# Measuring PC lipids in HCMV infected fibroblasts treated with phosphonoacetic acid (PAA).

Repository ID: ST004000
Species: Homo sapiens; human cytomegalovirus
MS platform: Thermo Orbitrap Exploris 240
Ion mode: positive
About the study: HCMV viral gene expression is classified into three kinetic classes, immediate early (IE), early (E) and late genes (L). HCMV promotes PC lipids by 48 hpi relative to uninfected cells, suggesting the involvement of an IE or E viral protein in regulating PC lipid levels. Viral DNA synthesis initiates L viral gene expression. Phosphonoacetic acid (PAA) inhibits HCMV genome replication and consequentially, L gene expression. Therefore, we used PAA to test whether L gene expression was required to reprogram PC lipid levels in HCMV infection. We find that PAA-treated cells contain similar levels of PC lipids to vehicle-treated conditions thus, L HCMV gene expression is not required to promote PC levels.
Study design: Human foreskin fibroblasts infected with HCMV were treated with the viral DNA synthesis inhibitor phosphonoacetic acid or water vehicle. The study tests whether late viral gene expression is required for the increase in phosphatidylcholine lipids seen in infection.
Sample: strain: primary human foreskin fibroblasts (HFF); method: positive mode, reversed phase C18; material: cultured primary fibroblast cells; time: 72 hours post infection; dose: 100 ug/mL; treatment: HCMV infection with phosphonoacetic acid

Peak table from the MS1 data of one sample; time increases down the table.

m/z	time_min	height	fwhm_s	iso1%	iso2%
692.2286	2.05	7.1e4	14	-	-
309.2060	2.05	6.7e4	11	-	-
854.3697	2.05	6.6e4	12	-	-
746.0792	2.05	6.3e4	10	-	-
332.9580	2.07	2.2e5	32	-	-
608.1343	2.07	2.2e5	26	-	-
260.9913	2.07	1.9e5	24	-	-
424.1485	2.07	1.9e5	19	-	-
439.0574	2.07	1.7e5	25	34	-
329.0052	2.07	1.3e5	18	-	-
335.0456	2.07	1.2e5	24	-	-
576.1080	2.07	1.2e5	21	-	-
466.1953	2.07	1.1e5	16	-	-
470.9927	2.07	1.0e5	31	-	-
438.1640	2.07	9.8e4	21	-	-
686.1115	2.07	6.2e4	20	-	-
375.0958	2.08	6.9e5	22	20	11
415.2115	2.08	1.2e5	15	-	-
435.0624	2.08	8.7e4	25	-	-
470.3323	2.08	8.6e4	15	-	-
452.1797	2.08	8.5e4	24	-	-
544.1726	2.08	8.4e4	25	46	-
558.1883	2.08	8.2e4	18	45	-
728.1589	2.08	7.8e4	25	-	-
508.2421	2.08	7.7e4	16	-	-
424.6794	2.08	6.8e4	15	-	-
277.9857	2.08	6.8e4	14	-	-
327.0081	2.10	1.5e5	17	-	-
700.1271	2.10	9.5e4	9	-	-
668.1012	2.12	1.3e5	19	39	40
484.1152	2.12	8.5e4	21	-	-
292.9987	2.12	7.5e4	15	-	-
494.2267	2.13	7.7e4	34	-	-
678.2128	2.13	7.0e4	23	-	-
528.3740	2.16	8.4e4	25	-	-
714.1430	2.16	8.0e4	20	55	-
664.1969	2.16	6.7e4	23	-	-
586.2195	2.18	8.7e4	48	51	-
618.4688	2.18	7.6e4	24	-	-
209.1900	2.20	3.2e5	23	-	-
541.0709	2.20	6.8e4	14	-	-
788.1257	2.20	6.7e4	27	55	-
480.2110	2.23	9.1e4	29	-	-
774.1098	2.23	8.2e4	9	34	35
572.2038	2.24	9.6e4	37	-	-
361.0801	2.26	6.6e5	23	-	-
530.1569	2.26	2.2e5	25	32	17
363.0766	2.26	8.0e4	16	-	-
614.2509	2.28	9.3e4	23	54	-
586.4162	2.28	9.3e4	16	51	-
410.1328	2.31	1.0e5	24	32	-
389.1115	2.31	9.6e4	16	-	-
481.1043	2.31	8.9e4	28	-	-
367.2380	2.32	1.4e5	20	-	-
650.1812	2.32	8.4e4	13	-	-
307.2479	2.34	9.7e4	22	-	-
362.0801	2.36	1.2e5	22	-	-
590.1236	2.37	1.2e5	28	-	-
600.2353	2.37	1.0e5	27	-	-
674.5049	2.41	6.6e5	27	35	-
516.1413	2.45	1.3e5	22	-	-
696.1325	2.47	7.0e4	27	-	-
403.1271	2.49	1.4e5	24	22	-
636.1656	2.49	1.4e5	32	-	-
467.0887	2.49	1.1e5	22	34	18
324.1936	2.49	7.0e4	19	-	-
452.1798	2.50	6.8e4	29	-	-
637.1664	2.53	6.2e4	25	62	-
274.0943	2.55	2.6e5	35	12	-
733.5502	2.60	1.3e5	29	-	-
732.5467	2.65	3.2e5	29	-	-
616.1766	2.73	9.6e4	60	-	-
558.1883	2.81	1.0e5	27	-	-
508.2422	2.83	7.7e4	16	-	-
438.1642	2.84	1.5e5	21	30	-
470.8115	2.86	8.8e4	5	-	-
791.5921	2.91	7.0e4	28	-	-
389.1115	2.94	3.8e5	25	20	-
223.0637	2.94	2.6e5	104	-	-
790.5885	2.95	1.8e5	21	-	-
513.8424	2.97	3.6e5	4	15	-
485.8112	2.97	1.6e5	6	-	-
453.7849	2.97	1.1e5	5	-	-
467.8371	2.99	1.4e5	5	-	-
471.7954	2.99	1.2e5	4	-	-
470.8116	2.99	9.6e4	9	-	-
345.1849	3.04	1.1e5	36	33	-
796.5417	3.05	7.7e4	25	-	-
313.1434	3.07	1.3e5	37	-	-
544.1726	3.08	1.5e5	27	43	21
614.2508	3.12	6.6e4	20	58	-
708.4893	3.13	1.7e5	26	-	-
752.5155	3.13	1.1e5	23	47	-
628.2666	3.16	7.0e4	39	44	-
664.4630	3.18	2.1e5	19	38	10
848.6304	3.21	8.3e4	20	51	-
332.3312	3.23	4.3e5	52	26	-
620.4367	3.23	2.0e5	27	36	-
282.2791	3.23	1.5e5	49	30	-
495.1198	3.25	6.2e4	19	-	-
